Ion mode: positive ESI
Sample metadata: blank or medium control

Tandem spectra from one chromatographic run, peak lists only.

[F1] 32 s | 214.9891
(214.9904,8139)|(209.9842,9379)|(196.9731,2448)|(193.9938,2724)|(192.9735,3171)|(191.9719,9999)|(177.9777,2759)|(175.9841,1999)|(173.9872,3654)|(173.9611,2311)|(167.9725,2379)|(150.9680,2173)|(146.9624,2035)|(132.9607,2585)

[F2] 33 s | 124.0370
(124.0374,9999)|(113.0327,1400)

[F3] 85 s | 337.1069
(337.1035,9999)|(312.8987,522)|(261.0325,1018)|(248.9405,887)|(237.1104,1097)|(218.0258,366)|(198.9868,444)|(167.0690,548)|(156.9805,522)|(149.0600,574)|(137.0548,757)|(99.0010,757)

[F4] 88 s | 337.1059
(337.1072,9999)|(335.2460,504)|(335.1752,737)|(326.3776,1434)|(321.2638,620)|(320.9685,698)|(315.0087,1124)|(277.1310,581)|(259.0717,775)|(256.0273,814)|(246.9131,543)|(181.0759,698)|(173.9910,698)|(136.9032,1047)

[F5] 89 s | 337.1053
(337.1049,9999)|(309.0123,740)|(301.0176,1093)|(288.9964,643)|(246.9716,740)|(242.0670,933)|(237.0293,771)|(125.9835,643)

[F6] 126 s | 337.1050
(337.1047,9999)|(335.1721,599)|(314.0893,868)|(277.9674,778)|(277.0185,569)|(276.9776,688)|(261.0317,659)|(260.0473,569)|(242.0368,808)|(235.0172,868)|(224.9562,629)|(193.9064,1197)|(186.9700,569)|(132.9487,808)

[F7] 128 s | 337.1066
(337.1066,9999)|(278.9384,659)|(277.8782,514)|(273.9605,576)|(259.0410,514)|(253.0191,473)|(213.9349,617)|(180.9037,432)|(173.0077,453)|(172.0354,494)|(158.9960,432)|(154.9991,391)|(117.0014,803)|(95.0911,535)

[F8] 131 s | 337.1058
(337.1063,9999)|(335.1688,720)|(331.2186,720)|(326.8713,466)|(300.9611,890)|(289.2233,551)|(277.1633,1398)|(277.1263,1144)|(257.0808,1271)|(240.9906,890)|(184.0170,1907)|(83.0847,1229)

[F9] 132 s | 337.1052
(337.1039,9999)|(335.2294,618)|(325.1918,618)|(191.0096,1158)|(179.1534,926)|(157.0806,540)

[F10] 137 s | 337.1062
(337.1044,9999)|(335.1663,808)|(317.9927,718)|(311.9925,599)|(176.0833,688)|(143.0042,718)|(83.0224,748)

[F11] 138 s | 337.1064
(337.1052,9999)|(335.1857,429)|(295.0351,509)|(288.9310,563)|(275.1709,778)|(260.9500,617)|(258.9686,804)|(235.0796,590)|(222.0261,670)|(208.9100,482)|(196.0030,1072)|(158.0194,563)|(115.0268,804)

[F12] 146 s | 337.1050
(337.1064,9999)|(335.2247,496)|(335.1829,1195)|(335.1032,583)|(321.0586,699)|(289.1694,496)|(262.0672,525)|(260.9148,845)|(245.9833,816)|(214.9509,845)|(212.9936,671)|(198.9784,612)|(181.1007,933)|(85.1025,612)
